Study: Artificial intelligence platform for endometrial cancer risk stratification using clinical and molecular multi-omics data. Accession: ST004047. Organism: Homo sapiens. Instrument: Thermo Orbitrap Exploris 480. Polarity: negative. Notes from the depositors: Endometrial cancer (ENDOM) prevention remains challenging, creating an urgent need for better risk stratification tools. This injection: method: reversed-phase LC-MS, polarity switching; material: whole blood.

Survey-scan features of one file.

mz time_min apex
180.033 9.43 1.2e6
377.342 9.43 9.1e5
403.358 9.45 7.2e6
520.304 9.45 3.6e6
451.370 9.45 1.9e6
164.895 9.45 1.8e6
574.377 9.45 1.7e6
481.389 9.45 1.6e6
158.893 9.45 1.5e6
353.200 9.45 1.5e6
626.408 9.45 1.5e6
591.431 9.45 1.3e6
482.393 9.45 1.0e6
206.942 9.45 7.8e5
461.363 9.46 4.0e6
117.929 9.46 3.7e6
94.981 9.46 3.7e6
583.457 9.46 3.3e6
585.486 9.46 3.0e6
341.269 9.46 2.9e6
236.096 9.46 2.7e6
114.934 9.46 1.8e6
449.397 9.46 1.7e6
431.353 9.46 1.6e6
572.362 9.46 1.6e6
539.458 9.46 1.5e6
644.419 9.46 1.5e6
603.462 9.46 1.3e6
70.312 9.46 1.3e6
405.337 9.46 1.1e6
313.164 9.46 1.1e6
367.230 9.46 1.1e6
635.488 9.46 1.0e6
96.960 9.47 5.2e6
70.313 9.47 4.8e6
469.390 9.47 4.6e6
555.425 9.47 2.1e6
413.363 9.47 1.9e6
1038.810 9.47 1.4e6
724.528 9.47 1.4e6
544.331 9.47 1.3e6
591.493 9.47 1.3e6
429.337 9.47 1.1e6
118.927 9.47 1.1e6
70.564 9.47 9.1e5
98.939 9.48 4.9e6
513.415 9.48 1.8e6
421.226 9.48 1.4e6
536.359 9.48 1.3e6
821.534 9.48 1.2e6
137.987 9.48 1.1e6
162.914 9.48 9.9e5
327.254 9.49 1.5e6
236.104 9.49 7.4e5
391.225 9.50 4.9e6
162.893 9.50 4.1e6
654.459 9.50 1.9e6
608.417 9.50 1.1e6
855.586 9.51 2.0e6
355.285 9.51 1.5e6
267.233 9.51 1.3e6
267.153 9.51 9.6e5
225.070 9.52 2.4e6
353.215 9.52 2.3e6
255.250 9.52 2.0e6
280.622 9.52 1.4e6
391.358 9.52 1.2e6
477.289 9.52 7.0e5
613.504 9.53 5.7e6
297.243 9.53 2.7e6
303.233 9.53 1.2e6
459.347 9.53 1.1e6
417.241 9.53 1.0e6
429.373 9.53 9.2e5
497.167 9.53 8.0e5
224.069 9.53 6.4e5
159.894 9.54 2.8e6
615.460 9.54 2.3e6
383.353 9.54 1.6e6
673.377 9.54 1.2e6
856.590 9.54 1.2e6
820.552 9.54 1.1e6
254.623 9.54 1.0e6
846.567 9.54 1.0e6
497.420 9.54 9.8e5
556.365 9.54 7.9e5
895.580 9.54 6.1e5
464.278 9.56 5.2e6
349.251 9.56 5.2e6
327.290 9.56 4.5e6
693.403 9.56 3.5e6
115.076 9.56 3.4e6
636.448 9.56 2.8e6
253.217 9.56 2.1e6
644.381 9.56 1.4e6
241.217 9.56 1.3e6
797.532 9.56 1.3e6
245.067 9.56 1.1e6
277.217 9.56 9.5e5
764.555 9.56 9.2e5
